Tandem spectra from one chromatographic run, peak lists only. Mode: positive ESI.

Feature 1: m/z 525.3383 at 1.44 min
127.085: 142
136.073: 135
147.115: 194
226.170: 181
244.165: 999
245.165: 197
341.216: 926
342.220: 149
483.134: 139
522.268: 208

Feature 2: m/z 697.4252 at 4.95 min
133.090: 250
146.120: 185
177.110: 284
229.152: 198
245.113: 388
344.229: 169
455.260: 250
473.276: 999
474.276: 710
633.679: 176

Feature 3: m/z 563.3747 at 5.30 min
98.094: 132
132.084: 136
145.049: 138
269.114: 136
297.126: 153
309.193: 134
377.221: 147
429.190: 145
498.957: 149
563.375: 999

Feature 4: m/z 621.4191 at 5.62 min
264.950: 175
273.081: 140
281.112: 142
314.210: 151
354.141: 156
377.147: 142
476.876: 142
485.944: 134
514.408: 136
621.416: 999

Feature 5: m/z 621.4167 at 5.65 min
141.042: 144
155.068: 123
247.142: 130
410.205: 115
418.208: 140
426.924: 118
473.267: 151
500.033: 108
562.306: 113
621.418: 999

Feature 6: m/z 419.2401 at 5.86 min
128.071: 132
130.999: 146
149.024: 164
166.098: 135
196.151: 176
226.872: 150
246.996: 148
258.071: 178
269.970: 153
419.241: 999

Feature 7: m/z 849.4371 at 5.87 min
86.099: 90
208.963: 68
319.167: 77
392.244: 73
419.239: 357
420.247: 138
453.190: 999
453.283: 143
454.189: 215
637.311: 71

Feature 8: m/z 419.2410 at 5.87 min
205.159: 112
251.074: 114
258.042: 135
275.895: 116
285.066: 114
286.969: 123
299.207: 114
345.095: 114
371.264: 144
419.242: 999

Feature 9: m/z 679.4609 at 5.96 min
233.191: 135
260.132: 112
291.157: 106
306.123: 103
355.164: 114
429.289: 125
456.862: 129
481.066: 114
511.078: 129
679.459: 999

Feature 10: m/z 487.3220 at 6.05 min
104.107: 118
137.058: 120
145.020: 124
171.032: 120
237.194: 132
261.981: 136
267.061: 141
275.987: 128
407.023: 120
487.323: 999

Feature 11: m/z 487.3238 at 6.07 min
139.071: 106
143.828: 98
228.050: 97
228.125: 91
235.031: 89
247.130: 94
313.989: 111
331.218: 89
391.083: 95
487.322: 999

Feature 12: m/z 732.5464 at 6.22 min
159.134: 153
175.133: 288
234.184: 138
276.998: 138
295.231: 168
437.191: 999
438.197: 194
528.604: 155
592.523: 202
633.026: 143

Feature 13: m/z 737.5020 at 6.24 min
139.034: 87
157.125: 105
231.171: 96
349.135: 90
437.193: 593
438.194: 129
496.567: 96
594.193: 108
613.070: 95
737.499: 999

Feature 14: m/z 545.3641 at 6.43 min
164.075: 135
173.016: 110
178.094: 94
210.080: 112
234.079: 92
323.064: 99
340.112: 108
341.048: 106
503.325: 151
545.369: 999

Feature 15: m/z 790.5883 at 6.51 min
117.094: 313
233.173: 124
365.311: 221
451.171: 324
452.181: 113
509.564: 165
510.255: 999
511.208: 113
511.259: 254
513.268: 115

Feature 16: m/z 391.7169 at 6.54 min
112.027: 151
149.031: 240
156.074: 514
261.078: 288
279.089: 191
297.098: 189
301.176: 820
353.128: 999
354.125: 199
389.251: 193

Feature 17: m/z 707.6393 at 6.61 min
231.201: 59
321.312: 47
325.265: 48
325.295: 50
365.314: 999
366.316: 249
367.321: 57
613.323: 60
617.303: 157
617.342: 88

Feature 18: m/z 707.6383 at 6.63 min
216.054: 69
266.879: 77
306.381: 79
353.192: 57
365.314: 999
366.318: 395
367.321: 117
391.206: 61
573.130: 69
617.325: 58

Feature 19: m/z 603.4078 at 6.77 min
95.926: 127
140.062: 102
243.001: 95
278.075: 90
351.096: 92
364.721: 97
406.053: 113
431.236: 107
469.927: 108
603.410: 999

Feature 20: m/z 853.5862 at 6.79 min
115.086: 128
117.089: 130
133.089: 142
176.066: 136
542.485: 155
545.020: 124
553.518: 120
763.172: 116
840.523: 120
853.590: 999

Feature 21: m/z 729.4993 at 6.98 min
139.003: 137
166.087: 148
195.002: 170
300.142: 141
312.282: 148
316.982: 152
373.177: 146
376.248: 999
377.248: 431
482.448: 150

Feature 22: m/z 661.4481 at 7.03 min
143.118: 133
176.036: 137
176.068: 127
222.919: 133
288.223: 131
365.134: 164
414.261: 160
525.951: 113
581.924: 131
661.450: 999

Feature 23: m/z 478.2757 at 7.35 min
135.114: 129
145.099: 137
201.130: 143
232.091: 135
304.206: 129
306.133: 131
323.089: 129
422.214: 235
439.198: 123
478.277: 999

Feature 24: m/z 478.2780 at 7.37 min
120.052: 127
131.051: 111
222.109: 233
223.106: 200
229.124: 117
251.992: 105
279.161: 148
319.220: 119
423.236: 115
478.275: 999

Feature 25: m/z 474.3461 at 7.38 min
99.083: 500
108.087: 999
118.003: 422
199.130: 409
209.001: 513
223.096: 428
227.127: 441
267.113: 409
331.928: 415
353.200: 409

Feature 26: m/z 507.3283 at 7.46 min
93.074: 117
150.018: 117
185.998: 93
243.115: 107
326.970: 96
405.216: 98
449.974: 103
460.429: 99
477.055: 126
507.325: 999

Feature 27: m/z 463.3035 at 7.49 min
138.140: 114
149.014: 126
175.036: 116
176.105: 118
188.073: 116
240.944: 105
320.995: 112
391.205: 114
406.253: 114
463.304: 999

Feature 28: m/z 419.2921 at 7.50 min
114.092: 864
155.014: 763
169.026: 786
213.999: 730
222.118: 853
299.261: 999
301.115: 921
313.280: 842
374.388: 730
401.356: 842

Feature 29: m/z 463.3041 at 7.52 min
83.015: 127
121.030: 144
141.892: 131
170.080: 134
173.985: 159
188.062: 136
206.125: 170
293.206: 140
404.253: 136
463.302: 999

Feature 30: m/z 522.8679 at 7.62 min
175.132: 447
175.153: 405
194.129: 417
285.072: 454
306.168: 417
310.160: 429
322.067: 411
431.205: 454
449.218: 999
521.293: 619

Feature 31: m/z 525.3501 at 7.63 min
117.091: 137
133.091: 143
157.102: 183
175.136: 147
188.957: 158
313.195: 288
388.916: 147
389.254: 166
465.043: 164
525.350: 999

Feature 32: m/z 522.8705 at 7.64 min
156.080: 418
157.099: 502
175.132: 605
186.126: 418
233.173: 406
237.108: 412
389.250: 999
449.226: 811
499.366: 430
520.289: 557

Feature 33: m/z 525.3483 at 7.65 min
133.091: 199
157.102: 363
215.152: 239
233.172: 286
331.211: 350
429.288: 209
447.293: 363
465.344: 199
509.404: 326
525.355: 999

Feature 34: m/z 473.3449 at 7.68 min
95.087: 64
167.021: 53
177.141: 57
193.048: 55
194.174: 55
195.072: 63
208.168: 56
372.099: 55
435.224: 55
473.346: 999

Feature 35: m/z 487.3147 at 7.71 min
123.121: 444
173.066: 419
178.094: 464
228.128: 412
245.126: 999
273.121: 902
319.181: 457
330.875: 425
358.931: 400
487.320: 593

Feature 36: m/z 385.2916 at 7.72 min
109.103: 72
114.128: 59
188.179: 57
250.089: 57
317.089: 65
324.323: 408
325.322: 66
328.085: 58
343.037: 65
385.293: 999

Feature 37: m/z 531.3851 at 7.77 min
167.106: 115
206.068: 122
216.133: 115
234.160: 118
239.148: 140
365.197: 184
370.012: 115
474.282: 115
506.767: 115
531.384: 999

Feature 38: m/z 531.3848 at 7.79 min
167.105: 102
181.201: 112
207.921: 143
220.133: 112
228.152: 117
234.154: 145
295.145: 102
367.089: 102
404.247: 102
531.385: 999

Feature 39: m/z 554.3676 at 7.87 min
120.907: 116
157.101: 163
186.126: 116
290.207: 999
291.213: 115
298.162: 133
491.344: 108
492.300: 125
493.296: 150
554.367: 355

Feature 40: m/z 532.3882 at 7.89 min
108.086: 457
137.106: 999
157.122: 452
233.174: 924
264.162: 343
267.191: 407
309.227: 338
462.283: 368
530.334: 467
532.388: 855

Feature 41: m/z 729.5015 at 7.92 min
164.929: 51
175.046: 51
296.195: 50
376.247: 999
377.114: 69
377.248: 361
378.254: 115
537.489: 50
591.532: 148
592.545: 152

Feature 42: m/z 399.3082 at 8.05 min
129.017: 104
131.003: 107
133.029: 111
220.014: 106
296.301: 106
303.811: 141
324.219: 107
366.418: 104
397.237: 281
399.306: 999

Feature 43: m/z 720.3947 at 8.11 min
142.935: 189
150.100: 159
195.002: 331
240.179: 199
286.180: 163
355.284: 182
551.496: 237
597.278: 189
661.377: 199
720.396: 999

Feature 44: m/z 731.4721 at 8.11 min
85.103: 85
195.001: 81
240.240: 82
305.185: 84
377.231: 999
377.273: 140
378.231: 224
591.537: 429
592.539: 346
728.445: 118

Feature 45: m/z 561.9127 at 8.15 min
87.047: 427
108.088: 417
117.090: 275
175.136: 335
233.176: 348
264.151: 297
367.223: 294
479.349: 341
501.331: 999
502.328: 427

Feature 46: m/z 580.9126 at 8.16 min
137.111: 454
157.134: 460
175.130: 999
206.133: 539
215.140: 656
244.165: 809
255.153: 570
331.208: 576
389.251: 466
447.291: 613

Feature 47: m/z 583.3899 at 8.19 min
186.120: 248
215.149: 196
233.169: 113
291.213: 134
371.238: 130
379.215: 115
389.250: 199
447.297: 119
506.328: 132
583.389: 999

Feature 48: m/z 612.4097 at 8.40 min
117.093: 92
117.115: 92
157.102: 113
186.126: 223
262.146: 93
271.174: 96
314.208: 107
331.729: 103
389.259: 107
612.404: 999

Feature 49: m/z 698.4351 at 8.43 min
129.067: 128
133.086: 124
291.160: 143
307.960: 135
367.290: 139
402.289: 124
557.364: 177
639.409: 181
696.367: 139
698.433: 999

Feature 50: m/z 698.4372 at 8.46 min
167.070: 146
219.181: 142
335.207: 199
347.163: 135
369.203: 157
431.286: 144
445.286: 140
638.419: 159
689.194: 129
698.439: 999

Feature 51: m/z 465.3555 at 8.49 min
60.055: 110
95.083: 82
119.089: 91
121.100: 90
151.091: 83
311.298: 115
311.358: 87
353.227: 119
368.358: 180
465.357: 999

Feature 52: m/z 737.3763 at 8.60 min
97.104: 129
125.070: 162
386.259: 143
551.503: 162
593.542: 249
679.415: 999
680.422: 806
681.414: 127
735.445: 143
735.489: 245

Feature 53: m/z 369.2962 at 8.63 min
81.075: 93
149.135: 68
156.079: 73
176.071: 106
179.080: 67
187.095: 68
189.094: 80
216.135: 70
324.325: 206
369.296: 999

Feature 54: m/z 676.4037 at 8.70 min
258.154: 138
275.099: 114
289.163: 112
301.177: 117
306.170: 244
307.179: 164
324.188: 184
616.393: 150
617.379: 119
676.399: 999

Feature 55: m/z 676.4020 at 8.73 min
289.165: 190
306.166: 268
307.177: 222
324.183: 188
556.374: 209
560.336: 236
615.403: 236
616.383: 471
618.397: 216
676.401: 999

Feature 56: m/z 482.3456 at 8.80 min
121.099: 198
162.128: 259
163.115: 215
181.121: 153
190.122: 250
208.136: 409
209.122: 241
236.128: 999
237.135: 198
254.135: 294

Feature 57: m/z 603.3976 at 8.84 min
223.145: 182
325.215: 114
361.207: 147
409.273: 193
491.267: 169
521.393: 173
522.395: 137
543.378: 356
544.387: 129
603.399: 999

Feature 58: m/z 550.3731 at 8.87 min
217.124: 235
258.149: 225
276.159: 300
364.172: 237
378.227: 516
392.239: 344
434.299: 216
438.238: 218
548.363: 353
550.376: 999

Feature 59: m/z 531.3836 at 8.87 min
177.088: 999
178.093: 297
193.119: 582
282.174: 285
309.206: 145
317.223: 131
337.242: 123
385.253: 123
413.283: 143
414.300: 149

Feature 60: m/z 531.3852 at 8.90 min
105.034: 172
129.020: 150
142.947: 162
161.847: 193
177.089: 999
178.101: 167
193.119: 191
295.173: 155
309.202: 186
325.201: 219

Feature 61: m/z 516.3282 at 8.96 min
149.060: 321
195.100: 208
202.122: 261
248.090: 216
248.127: 319
266.138: 359
344.184: 201
404.208: 355
405.234: 358
516.327: 999

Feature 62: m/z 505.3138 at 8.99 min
107.053: 142
204.172: 211
209.125: 197
234.117: 150
237.113: 682
393.185: 270
400.158: 156
442.286: 360
502.315: 201
505.313: 999

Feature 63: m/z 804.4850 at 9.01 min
168.040: 110
207.088: 99
557.279: 96
632.336: 104
634.431: 98
744.464: 155
748.468: 108
801.503: 124
802.489: 200
804.490: 999

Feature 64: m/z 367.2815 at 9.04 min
71.939: 347
80.046: 416
165.164: 999
197.068: 395
221.183: 423
252.816: 375
283.779: 347
291.123: 347
292.185: 368
324.326: 715

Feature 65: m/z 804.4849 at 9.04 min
117.097: 112
280.154: 117
376.156: 114
378.196: 129
409.288: 139
501.305: 153
685.487: 110
801.491: 110
802.465: 304
804.487: 999

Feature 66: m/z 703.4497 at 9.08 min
267.171: 255
295.166: 340
337.172: 438
338.169: 384
449.293: 255
563.509: 413
564.502: 246
583.413: 410
643.428: 999
703.445: 942

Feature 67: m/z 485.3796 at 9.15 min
83.033: 146
86.093: 150
153.128: 141
237.117: 135
313.833: 117
343.135: 172
367.809: 141
375.173: 139
440.773: 119
485.380: 999

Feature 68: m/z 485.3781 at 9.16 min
176.062: 71
185.887: 75
191.113: 90
271.152: 91
366.707: 100
416.193: 87
426.192: 75
458.348: 106
483.250: 159
485.379: 999

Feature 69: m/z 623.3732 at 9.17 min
193.086: 180
221.080: 209
238.076: 213
263.121: 181
392.207: 150
421.252: 193
505.344: 154
563.352: 211
621.354: 228
623.373: 999

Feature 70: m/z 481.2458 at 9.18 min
131.085: 220
142.082: 140
146.065: 156
159.081: 138
177.088: 161
181.836: 168
425.174: 276
478.328: 218
479.336: 135
481.248: 999

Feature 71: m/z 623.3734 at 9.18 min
193.084: 187
237.071: 180
314.164: 205
421.254: 374
511.256: 208
562.349: 175
563.349: 224
620.359: 322
621.358: 385
623.376: 999

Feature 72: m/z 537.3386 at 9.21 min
185.083: 283
193.049: 261
211.054: 189
236.126: 476
254.136: 552
296.143: 194
425.213: 315
477.315: 407
535.326: 464
537.343: 999

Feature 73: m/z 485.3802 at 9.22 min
124.040: 119
140.069: 128
175.033: 137
220.973: 153
228.236: 171
299.179: 110
305.166: 162
380.816: 112
428.815: 119
485.379: 999

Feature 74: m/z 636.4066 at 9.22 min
118.050: 172
219.172: 545
289.169: 206
442.274: 183
491.375: 174
576.390: 255
633.412: 304
633.487: 195
634.418: 181
636.404: 999

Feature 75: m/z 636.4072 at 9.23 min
219.177: 203
268.134: 143
400.233: 137
524.290: 199
554.413: 190
576.385: 345
577.387: 279
578.396: 139
633.406: 234
636.405: 999

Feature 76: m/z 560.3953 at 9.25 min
147.079: 133
177.090: 131
213.107: 140
286.180: 203
287.186: 191
337.087: 156
448.265: 213
449.273: 195
504.370: 144
560.390: 999

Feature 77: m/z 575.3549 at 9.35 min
177.091: 244
348.131: 187
350.144: 202
351.104: 223
403.213: 190
461.292: 206
463.231: 605
573.435: 354
573.490: 235
575.354: 999

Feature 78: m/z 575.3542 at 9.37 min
129.067: 183
349.168: 214
391.283: 203
461.290: 386
463.228: 266
488.312: 192
563.168: 183
572.386: 194
573.421: 999
575.354: 824

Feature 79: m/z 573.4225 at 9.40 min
137.058: 216
162.994: 216
210.019: 248
253.110: 316
377.198: 219
461.302: 690
487.314: 461
571.382: 716
571.461: 268
573.421: 999

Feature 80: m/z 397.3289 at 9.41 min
91.054: 93
109.061: 80
125.063: 89
128.947: 82
160.036: 113
177.085: 82
184.041: 91
289.142: 172
379.307: 91
397.328: 999

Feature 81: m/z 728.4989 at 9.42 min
117.092: 319
186.123: 385
195.000: 300
215.143: 244
273.184: 256
311.119: 382
685.438: 333
686.434: 284
724.438: 279
728.496: 999

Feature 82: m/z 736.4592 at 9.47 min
195.004: 203
370.180: 169
370.243: 160
482.300: 189
591.533: 187
594.437: 309
654.466: 285
676.441: 194
677.440: 224
736.460: 999

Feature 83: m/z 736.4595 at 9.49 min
132.104: 253
482.310: 290
591.521: 234
592.529: 303
594.436: 247
654.452: 207
676.433: 316
677.435: 211
732.481: 270
736.462: 999

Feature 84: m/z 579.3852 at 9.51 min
194.124: 81
333.102: 89
449.244: 137
465.252: 224
467.257: 200
468.261: 160
540.322: 98
576.387: 98
577.369: 334
579.383: 999

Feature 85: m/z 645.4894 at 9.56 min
179.101: 259
225.110: 245
262.142: 219
264.157: 214
280.156: 334
292.154: 372
403.202: 384
587.412: 192
589.379: 214
645.488: 999

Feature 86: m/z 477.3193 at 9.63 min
111.082: 135
151.152: 161
207.175: 165
254.073: 136
300.353: 136
311.298: 150
312.298: 175
323.178: 148
365.191: 461
477.319: 999

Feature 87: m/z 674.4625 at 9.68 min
284.157: 101
293.170: 164
406.189: 105
477.316: 113
562.333: 186
568.423: 223
617.405: 124
671.458: 242
672.452: 303
674.461: 999

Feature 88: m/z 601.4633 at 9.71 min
124.086: 79
151.069: 68
236.148: 65
250.252: 74
261.142: 64
324.799: 69
566.056: 65
598.402: 105
599.398: 72
601.462: 999

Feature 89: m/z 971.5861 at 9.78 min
191.133: 163
259.167: 622
260.175: 221
261.174: 161
897.513: 161
898.517: 223
938.588: 315
939.594: 238
940.612: 187
971.586: 999

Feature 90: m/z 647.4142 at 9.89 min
235.134: 231
278.141: 192
281.140: 452
392.280: 235
413.268: 334
538.336: 204
587.392: 221
645.398: 204
645.442: 570
647.417: 999

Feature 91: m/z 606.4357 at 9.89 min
190.123: 312
217.123: 441
258.148: 596
276.161: 999
322.165: 353
336.181: 290
434.290: 490
494.308: 371
603.404: 451
606.434: 713

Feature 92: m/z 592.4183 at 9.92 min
137.074: 200
190.128: 284
191.122: 248
199.129: 999
245.119: 256
286.140: 456
304.154: 343
378.230: 266
413.266: 264
435.295: 261

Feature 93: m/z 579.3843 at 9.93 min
193.084: 108
211.094: 52
405.222: 40
464.321: 45
465.244: 67
466.251: 54
467.256: 160
523.317: 58
577.369: 370
579.383: 999

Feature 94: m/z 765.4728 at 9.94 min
117.093: 127
237.109: 116
283.112: 187
293.174: 114
339.176: 140
389.178: 106
761.501: 154
762.496: 115
763.456: 129
765.473: 999

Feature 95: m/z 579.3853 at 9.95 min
193.083: 59
222.115: 34
406.297: 34
436.232: 37
465.245: 120
467.259: 233
468.264: 58
577.310: 38
577.369: 258
579.386: 999

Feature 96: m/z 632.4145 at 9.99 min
141.071: 116
184.063: 119
243.290: 145
248.984: 116
255.087: 116
269.183: 116
520.289: 543
521.287: 138
629.448: 190
632.413: 999

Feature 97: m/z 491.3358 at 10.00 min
96.094: 146
228.739: 189
241.148: 146
263.210: 133
267.081: 166
377.176: 155
379.208: 380
453.296: 135
489.355: 389
491.334: 999

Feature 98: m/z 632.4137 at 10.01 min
256.133: 150
274.141: 203
389.282: 158
408.167: 134
495.342: 180
520.290: 454
521.297: 340
571.431: 144
630.431: 146
632.415: 999

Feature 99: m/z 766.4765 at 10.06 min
265.105: 643
283.118: 701
353.208: 480
388.242: 422
477.314: 538
577.460: 736
663.492: 871
763.465: 453
764.474: 639
766.483: 999

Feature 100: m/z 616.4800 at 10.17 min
132.107: 200
177.086: 200
213.078: 285
265.176: 288
291.201: 203
319.245: 255
345.222: 343
469.371: 237
595.222: 206
616.482: 999

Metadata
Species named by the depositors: Homo sapiens
MS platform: maXis
Preparation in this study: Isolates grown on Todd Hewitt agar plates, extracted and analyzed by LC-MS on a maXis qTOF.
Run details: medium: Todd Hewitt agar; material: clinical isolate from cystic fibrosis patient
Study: CF Strains Todd Hewitt Agar
